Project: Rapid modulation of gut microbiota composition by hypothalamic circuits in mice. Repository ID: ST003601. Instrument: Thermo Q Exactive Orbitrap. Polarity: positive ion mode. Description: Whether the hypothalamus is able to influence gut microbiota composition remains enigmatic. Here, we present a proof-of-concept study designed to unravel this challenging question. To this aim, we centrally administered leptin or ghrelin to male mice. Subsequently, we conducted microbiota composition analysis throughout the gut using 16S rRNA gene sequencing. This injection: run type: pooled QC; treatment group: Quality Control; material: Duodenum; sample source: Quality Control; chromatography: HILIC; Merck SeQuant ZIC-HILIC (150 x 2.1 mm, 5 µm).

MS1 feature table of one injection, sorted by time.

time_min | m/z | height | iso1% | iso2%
8.46 | 307.222 | 1.0e6 | - | -
8.46 | 104.118 | 7.9e5 | - | -
8.46 | 104.098 | 7.9e5 | - | -
8.46 | 104.096 | 5.9e5 | - | -
8.46 | 184.985 | 1.2e5 | - | -
8.51 | 603.313 | 8.7e5 | - | -
8.51 | 429.270 | 8.6e5 | - | -
8.51 | 442.265 | 5.8e5 | - | -
8.51 | 201.123 | 1.9e5 | - | -
8.56 | 104.078 | 1.8e6 | - | -
8.56 | 204.119 | 1.7e6 | 15 | -
8.56 | 104.135 | 1.4e6 | - | -
8.56 | 385.244 | 1.4e6 | 16 | -
8.56 | 138.122 | 8.4e5 | - | -
8.56 | 75.031 | 6.8e5 | - | -
8.56 | 417.233 | 6.8e5 | - | -
8.56 | 320.163 | 6.6e5 | - | -
8.56 | 810.600 | 6.5e5 | - | -
8.56 | 530.297 | 6.4e5 | - | -
8.56 | 141.123 | 5.5e5 | - | -
8.56 | 463.254 | 4.1e5 | - | -
8.56 | 122.096 | 3.5e5 | - | -
8.56 | 425.275 | 2.4e5 | - | -
8.56 | 70.065 | 2.4e5 | - | -
8.56 | 61.029 | 1.5e5 | - | -
8.61 | 555.309 | 1.6e6 | - | -
8.61 | 130.097 | 1.3e6 | - | -
8.61 | 74.096 | 1.2e6 | - | -
8.61 | 182.985 | 8.3e5 | - | -
8.61 | 360.191 | 8.1e5 | - | -
8.61 | 360.212 | 5.2e5 | - | -
8.61 | 326.207 | 5.0e5 | - | -
8.61 | 146.980 | 4.9e5 | - | -
8.61 | 417.270 | 4.4e5 | - | -
8.61 | 88.076 | 4.4e5 | - | -
8.61 | 76.076 | 3.5e5 | - | -
8.61 | 72.081 | 2.9e5 | - | -
8.66 | 247.111 | 1.4e6 | - | -
8.66 | 118.065 | 1.3e6 | - | -
8.66 | 811.668 | 1.3e6 | 47 | -
8.66 | 144.982 | 1.2e6 | - | -
8.66 | 131.090 | 1.1e6 | - | -
8.66 | 484.312 | 7.8e5 | - | -
8.66 | 110.020 | 7.0e5 | - | -
8.66 | 60.045 | 4.8e5 | - | -
8.66 | 112.051 | 4.7e5 | - | -
8.66 | 147.115 | 4.3e5 | - | -
8.66 | 504.282 | 3.3e5 | - | -
8.66 | 374.228 | 3.3e5 | - | -
8.66 | 88.039 | 3.1e5 | - | -
8.66 | 88.112 | 3.0e5 | - | -
8.66 | 142.123 | 2.8e5 | - | -
8.66 | 87.044 | 2.5e5 | - | -
8.66 | 146.165 | 2.4e5 | - | -
8.66 | 444.281 | 2.4e5 | - | -
8.66 | 449.240 | 1.6e5 | - | -
8.66 | 174.112 | 1.6e5 | - | -
8.72 | 389.239 | 1.5e6 | 16 | -
8.72 | 300.191 | 1.4e6 | - | -
8.72 | 302.149 | 8.4e5 | - | -
8.72 | 150.077 | 6.0e5 | - | -
8.72 | 759.632 | 5.0e5 | 51 | -
8.72 | 407.228 | 4.3e5 | - | -
8.72 | 831.692 | 3.4e5 | - | -
8.72 | 787.663 | 3.1e5 | - | -
8.72 | 148.122 | 3.1e5 | - | -
8.72 | 445.265 | 2.6e5 | - | -
8.72 | 569.365 | 2.0e5 | - | -
8.72 | 129.105 | 2.0e5 | - | -
8.72 | 364.188 | 1.8e5 | - | -
8.72 | 587.283 | 1.8e5 | - | -
8.72 | 128.107 | 1.6e5 | - | -
8.72 | 195.123 | 1.2e5 | - | -
8.72 | 388.253 | 9.1e4 | - | -
8.72 | 174.128 | 8.7e4 | - | -
8.78 | 78.285 | 1.7e6 | - | -
8.78 | 701.558 | 1.7e6 | 41 | -
8.78 | 731.605 | 1.4e6 | - | -
8.78 | 345.213 | 1.2e6 | - | -
8.78 | 442.266 | 7.5e5 | - | -
8.78 | 415.254 | 5.7e5 | - | -
8.78 | 184.065 | 2.8e5 | - | -
8.78 | 437.239 | 1.8e5 | - | -
8.78 | 472.313 | 9.2e4 | - | -
8.78 | 224.012 | 8.6e4 | - | -
8.83 | 383.228 | 1.7e6 | - | -
8.83 | 359.228 | 1.4e6 | 15 | -
8.83 | 675.543 | 1.1e6 | - | -
8.83 | 184.072 | 5.1e5 | - | -
8.83 | 719.569 | 4.6e5 | - | -
8.83 | 403.200 | 3.9e5 | - | -
8.83 | 330.202 | 3.1e5 | - | -
8.83 | 200.164 | 2.4e5 | - | -
8.83 | 158.117 | 2.1e5 | - | -
8.83 | 180.102 | 1.2e5 | - | -
8.88 | 131.090 | 1.6e6 | - | -
8.88 | 144.081 | 1.2e6 | - | -
8.88 | 114.091 | 1.2e6 | - | -
8.88 | 391.200 | 6.0e5 | - | -
8.88 | 560.308 | 4.7e5 | 40 | -
8.88 | 474.292 | 4.1e5 | - | -
8.88 | 359.103 | 3.5e5 | - | -
8.88 | 246.133 | 2.8e5 | - | -
8.88 | 112.076 | 2.1e5 | - | -
8.88 | 69.045 | 1.5e5 | - | -
8.88 | 81.064 | 7.2e4 | - | -
8.94 | 480.344 | 1.4e6 | 27 | -
8.94 | 274.176 | 7.8e5 | - | -
8.94 | 134.117 | 4.3e5 | - | -
8.94 | 417.234 | 4.3e5 | - | -
8.94 | 176.128 | 4.1e5 | - | -
8.94 | 72.081 | 2.9e5 | - | -
8.94 | 186.112 | 2.7e5 | - | -
8.99 | 433.266 | 3.5e5 | - | -
8.99 | 91.095 | 3.4e5 | - | -
8.99 | 171.149 | 3.0e5 | - | -
8.99 | 171.113 | 1.6e5 | - | -
8.99 | 423.224 | 1.1e5 | - | -
9.05 | 267.134 | 1.3e6 | - | -
9.05 | 350.174 | 4.2e5 | - | -
9.05 | 83.081 | 3.8e5 | - | -
9.05 | 113.071 | 3.5e5 | - | -
9.05 | 659.340 | 3.4e5 | 46 | -
9.05 | 512.307 | 2.5e5 | - | -
9.05 | 68.050 | 8.6e4 | - | -
9.05 | 218.139 | 8.0e4 | - | -
9.10 | 229.154 | 1.7e6 | - | -
9.10 | 67.042 | 4.9e5 | - | -
9.10 | 173.128 | 3.5e5 | - | -
9.10 | 486.291 | 3.2e5 | - | -
9.10 | 219.134 | 2.1e5 | - | -
9.10 | 143.082 | 1.3e5 | - | -
9.10 | 81.042 | 1.1e5 | - | -
9.10 | 168.077 | 1.0e5 | - | -
9.10 | 275.179 | 9.7e4 | - | -
9.10 | 84.044 | 8.4e4 | - | -
9.16 | 172.097 | 1.8e6 | 9 | -
9.16 | 112.050 | 1.7e6 | - | -
9.16 | 468.308 | 1.6e6 | - | -
9.16 | 630.308 | 1.3e6 | 27 | -
9.16 | 158.068 | 1.3e6 | - | -
9.16 | 155.069 | 1.2e6 | - | -
9.16 | 104.053 | 1.0e6 | - | -
9.16 | 61.040 | 1.0e6 | - | -
9.16 | 145.133 | 9.3e5 | - | -
9.16 | 147.076 | 5.9e5 | - | -
9.16 | 102.055 | 5.5e5 | - | -
9.16 | 286.176 | 4.7e5 | 19 | -
9.16 | 60.045 | 4.3e5 | - | -
9.16 | 151.055 | 4.3e5 | - | -
9.16 | 130.050 | 2.1e5 | - | -
9.16 | 460.276 | 1.5e5 | - | -
9.16 | 67.029 | 1.1e5 | - | -
9.16 | 344.164 | 1.0e5 | - | -
9.16 | 175.109 | 8.1e4 | - | -
9.16 | 125.071 | 7.1e4 | - | -
9.16 | 96.057 | 7.1e4 | - | -
9.16 | 166.072 | 6.7e4 | - | -
9.16 | 80.037 | 4.7e4 | - | -
9.16 | 95.056 | 4.7e4 | - | -
9.21 | 297.144 | 4.5e5 | - | -
9.21 | 300.199 | 3.8e5 | - | -
9.21 | 83.081 | 2.7e5 | - | -
9.21 | 352.186 | 2.7e5 | - | -
9.21 | 168.065 | 2.6e5 | - | -
9.21 | 532.297 | 2.3e5 | - | -
9.21 | 130.061 | 1.9e5 | - | -
9.21 | 187.108 | 1.9e5 | - | -
9.21 | 444.281 | 1.9e5 | - | -
9.21 | 140.082 | 1.8e5 | - | -
9.21 | 502.287 | 1.8e5 | - | -
9.21 | 371.228 | 1.7e5 | - | -
9.21 | 194.048 | 1.5e5 | - | -
9.21 | 115.095 | 8.2e4 | - | -
9.21 | 111.020 | 7.5e4 | - | -
9.21 | 100.039 | 4.9e4 | - | -
9.21 | 172.133 | 4.5e4 | - | -
9.21 | 155.118 | 4.1e4 | - | -
9.26 | 137.046 | 1.2e6 | - | -
9.26 | 120.106 | 8.9e5 | 16 | 63
9.26 | 318.202 | 8.3e5 | 14 | -
9.26 | 120.066 | 7.2e5 | - | -
9.26 | 120.105 | 6.4e5 | - | -
9.26 | 124.100 | 6.2e5 | - | -
9.26 | 144.065 | 4.4e5 | - | -
9.26 | 161.092 | 4.1e5 | - | -
9.26 | 430.266 | 2.6e5 | - | -
9.26 | 461.260 | 2.2e5 | - | -
9.26 | 363.169 | 2.0e5 | - | -
9.26 | 401.239 | 2.0e5 | - | -
9.26 | 129.102 | 1.8e5 | - | -
9.26 | 105.090 | 1.4e5 | - | -
9.26 | 225.098 | 9.1e4 | - | -
9.26 | 377.323 | 8.1e4 | - | -
9.26 | 109.022 | 6.6e4 | - | -
9.31 | 177.043 | 1.3e6 | - | -
9.31 | 179.040 | 1.3e6 | - | -
9.31 | 304.186 | 5.0e5 | 17 | -
9.31 | 181.038 | 4.2e5 | - | -
9.31 | 88.064 | 3.2e5 | - | -
9.31 | 243.133 | 2.6e5 | - | -
9.31 | 403.197 | 1.6e5 | - | -
9.31 | 90.061 | 1.2e5 | - | -
9.31 | 336.158 | 1.1e5 | - | -
9.31 | 73.034 | 1.1e5 | - | -
9.31 | 184.933 | 8.8e4 | - | -
9.31 | 107.060 | 5.8e4 | - | -
9.37 | 713.067 | 9.7e5 | 10 | 84
9.37 | 711.069 | 8.2e5 | 11 | -
9.37 | 176.128 | 4.4e5 | - | -
9.37 | 717.060 | 4.3e5 | - | -
9.37 | 709.073 | 4.3e5 | - | -
9.37 | 71.037 | 3.0e5 | - | -
9.37 | 340.047 | 2.9e5 | - | -
9.37 | 285.046 | 1.9e5 | - | -
9.37 | 336.053 | 1.8e5 | - | -
9.37 | 719.057 | 1.7e5 | - | -
9.42 | 167.048 | 5.0e5 | - | -
9.42 | 338.050 | 3.8e5 | - | -
9.42 | 434.207 | 3.2e5 | - | -
9.42 | 287.044 | 1.4e5 | - | -
9.42 | 342.044 | 1.3e5 | - | -
9.42 | 283.050 | 1.2e5 | - | -
9.48 | 375.223 | 1.5e6 | 16 | -
9.53 | 456.281 | 1.2e6 | 18 | -
9.53 | 377.185 | 9.4e5 | - | -
9.53 | 202.119 | 8.9e5 | - | -
9.53 | 83.058 | 6.4e5 | - | -
9.53 | 614.351 | 5.9e5 | - | -
9.53 | 117.102 | 4.7e5 | - | -
9.53 | 417.234 | 3.6e5 | - | -
9.53 | 346.197 | 3.0e5 | - | -
9.53 | 190.107 | 2.8e5 | - | -
9.53 | 262.148 | 2.4e5 | - | -
9.53 | 160.097 | 1.9e5 | - | -
9.53 | 81.042 | 1.4e5 | - | -
9.53 | 83.066 | 1.1e5 | - | -
9.53 | 108.057 | 9.8e4 | - | -
9.53 | 262.165 | 8.0e4 | - | -
9.58 | 239.051 | 1.5e6 | - | -
9.58 | 204.123 | 1.4e6 | 9 | -
9.58 | 118.080 | 1.2e6 | - | -
9.58 | 146.117 | 9.2e5 | - | -
9.58 | 295.128 | 8.9e5 | 16 | -
9.58 | 758.569 | 8.5e5 | 45 | 20
9.58 | 118.079 | 7.9e5 | - | -
9.58 | 215.139 | 7.7e5 | 12 | -
9.58 | 286.176 | 6.2e5 | 11 | -
9.58 | 786.600 | 6.1e5 | 43 | 15
9.58 | 118.096 | 5.6e5 | - | -
9.58 | 423.259 | 5.6e5 | - | -
9.58 | 118.075 | 4.9e5 | - | -
9.58 | 330.202 | 4.7e5 | - | -
9.58 | 397.244 | 4.2e5 | - | -
9.58 | 543.313 | 3.2e5 | - | -
9.58 | 460.276 | 2.9e5 | 24 | -
9.58 | 118.104 | 2.9e5 | - | -
9.58 | 477.281 | 2.7e5 | - | -
9.58 | 383.228 | 2.3e5 | - | -
9.58 | 111.055 | 2.2e5 | - | -
9.58 | 782.568 | 2.1e5 | 57 | -
9.58 | 447.223 | 2.1e5 | - | -
9.58 | 322.142 | 2.0e5 | - | -
9.58 | 338.170 | 1.8e5 | - | -
9.58 | 391.199 | 1.7e5 | - | -
9.58 | 613.355 | 1.5e5 | - | -
9.58 | 521.511 | 1.5e5 | - | -
9.58 | 318.148 | 1.4e5 | - | -
9.58 | 130.109 | 1.4e5 | - | -
9.58 | 378.166 | 1.2e5 | - | -
9.58 | 92.037 | 1.2e5 | - | -
9.58 | 371.228 | 1.1e5 | - | -
9.58 | 527.318 | 1.1e5 | - | -
9.58 | 333.184 | 1.0e5 | - | -
9.58 | 784.581 | 9.9e4 | - | -
9.58 | 172.956 | 8.9e4 | - | -
9.58 | 453.234 | 8.3e4 | - | -
9.58 | 442.266 | 7.0e4 | - | -
9.58 | 408.310 | 6.9e4 | - | -
9.58 | 557.328 | 6.1e4 | - | -
9.64 | 137.046 | 1.2e6 | - | -
9.64 | 247.128 | 1.0e6 | - | -
9.64 | 123.103 | 9.7e5 | - | -
9.64 | 74.096 | 9.5e5 | - | -
9.64 | 136.043 | 9.1e5 | - | -
9.64 | 144.982 | 9.0e5 | - | -
9.64 | 357.213 | 7.6e5 | 11 | -
9.64 | 304.186 | 5.6e5 | - | -
9.64 | 405.234 | 5.0e5 | - | -
9.64 | 446.260 | 4.5e5 | 23 | -
9.64 | 416.250 | 4.4e5 | - | -
9.64 | 292.132 | 4.3e5 | - | -
9.64 | 159.113 | 4.0e5 | - | -
9.64 | 318.165 | 4.0e5 | - | -
9.64 | 430.265 | 3.4e5 | - | -
9.64 | 403.218 | 3.2e5 | - | -
9.64 | 66.034 | 2.9e5 | - | -
9.64 | 96.081 | 2.4e5 | - | -
9.64 | 126.055 | 1.6e5 | - | -
9.64 | 492.245 | 1.5e5 | - | -
9.64 | 382.197 | 1.4e5 | - | -
9.64 | 474.292 | 1.2e5 | - | -
9.64 | 294.181 | 1.2e5 | - | -
9.64 | 488.270 | 1.1e5 | - | -
9.64 | 440.336 | 1.0e5 | - | -
9.64 | 110.060 | 9.7e4 | - | -
9.64 | 106.050 | 9.0e4 | - | -
9.64 | 513.303 | 8.5e4 | - | -
9.64 | 180.102 | 7.0e4 | - | -
9.69 | 359.228 | 1.2e6 | 17 | -
9.69 | 644.361 | 5.0e5 | - | -
9.69 | 520.276 | 4.9e5 | - | -
9.69 | 376.186 | 4.6e5 | - | -
9.69 | 276.134 | 4.4e5 | - | -
9.69 | 431.250 | 4.0e5 | - | -
9.69 | 88.039 | 3.3e5 | - | -
9.69 | 703.318 | 2.9e5 | - | -
9.69 | 486.291 | 2.3e5 | - | -
9.69 | 171.149 | 2.1e5 | - | -
9.69 | 150.112 | 2.1e5 | - | -
9.69 | 187.108 | 1.9e5 | - | -
9.69 | 217.155 | 1.9e5 | - | -
9.69 | 132.097 | 1.9e5 | - | -
9.69 | 129.066 | 1.6e5 | - | -
9.69 | 474.255 | 1.5e5 | - | -
9.69 | 141.102 | 1.1e5 | - | -
9.69 | 344.227 | 1.0e5 | - | -
9.69 | 217.118 | 9.3e4 | - | -
9.69 | 633.345 | 9.0e4 | - | -
9.69 | 329.324 | 8.9e4 | - | -
9.69 | 127.086 | 8.1e4 | - | -
9.69 | 132.143 | 7.9e4 | - | -
9.69 | 131.162 | 7.8e4 | - | -
9.69 | 139.086 | 6.8e4 | - | -
9.69 | 179.064 | 6.4e4 | - | -
9.69 | 152.107 | 5.6e4 | - | -
9.69 | 96.044 | 4.4e4 | - | -
9.74 | 316.186 | 1.8e6 | 13 | -
9.74 | 472.276 | 6.2e5 | 23 | -
9.74 | 336.158 | 5.9e5 | - | -
9.74 | 613.282 | 4.9e5 | - | -
9.74 | 361.208 | 3.6e5 | - | -
9.74 | 399.271 | 2.5e5 | - | -
9.74 | 243.134 | 2.0e5 | - | -
9.74 | 490.287 | 1.8e5 | - | -
9.74 | 132.107 | 1.6e5 | - | -
9.74 | 173.128 | 1.3e5 | - | -
9.80 | 148.060 | 9.4e5 | - | -
9.80 | 272.160 | 8.7e5 | - | -
9.80 | 343.197 | 7.3e5 | 20 | -
9.80 | 334.197 | 4.4e5 | - | -
9.80 | 458.260 | 3.4e5 | - | -
9.80 | 488.250 | 3.3e5 | 24 | -
9.80 | 116.082 | 3.2e5 | - | -
9.80 | 142.123 | 2.7e5 | - | -
9.80 | 547.308 | 2.6e5 | - | -
9.80 | 83.057 | 2.4e5 | - | -
9.80 | 139.050 | 2.1e5 | - | -
9.80 | 348.158 | 1.8e5 | - | -
9.80 | 502.286 | 1.3e5 | - | -
9.80 | 487.286 | 1.3e5 | - | -
9.80 | 536.271 | 1.2e5 | - | -
9.80 | 84.066 | 9.0e4 | - | -
9.80 | 106.069 | 7.7e4 | - | -
9.80 | 134.109 | 5.8e4 | - | -
9.85 | 203.139 | 1.7e6 | 8 | -
9.85 | 245.161 | 1.7e6 | - | -
9.85 | 294.144 | 1.6e6 | - | -
9.85 | 261.144 | 1.2e6 | - | -
9.85 | 331.197 | 7.6e5 | 11 | -
9.85 | 587.303 | 7.6e5 | - | -
9.85 | 332.181 | 6.3e5 | - | -
9.85 | 447.244 | 5.4e5 | - | -
9.85 | 198.097 | 4.5e5 | - | -
9.85 | 462.237 | 3.6e5 | - | -
9.85 | 83.081 | 2.4e5 | - | -
9.85 | 501.303 | 2.2e5 | - | -
9.85 | 531.313 | 2.2e5 | - | -
9.85 | 454.265 | 1.7e5 | - | -
9.85 | 344.181 | 1.7e5 | - | -
9.85 | 409.244 | 1.7e5 | - | -
9.85 | 413.238 | 1.6e5 | - | -
9.85 | 389.202 | 1.6e5 | - | -
9.85 | 332.170 | 1.5e5 | - | -
9.85 | 201.123 | 1.4e5 | - | -
9.85 | 173.092 | 1.2e5 | - | -
9.85 | 555.313 | 1.1e5 | - | -
9.85 | 517.298 | 8.5e4 | - | -
9.85 | 306.279 | 7.1e4 | - | -
9.85 | 69.045 | 6.5e4 | - | -
9.91 | 118.065 | 7.7e5 | - | -
9.91 | 324.155 | 7.2e5 | - | -
9.91 | 121.065 | 7.0e5 | - | -
9.91 | 132.081 | 2.7e5 | - | -
9.91 | 419.250 | 2.4e5 | - | -
9.91 | 407.194 | 1.8e5 | - | -
9.91 | 428.250 | 1.7e5 | - | -
9.96 | 531.277 | 3.7e5 | - | -
9.96 | 414.234 | 1.9e5 | - | -
10.01 | 388.218 | 5.1e5 | - | -
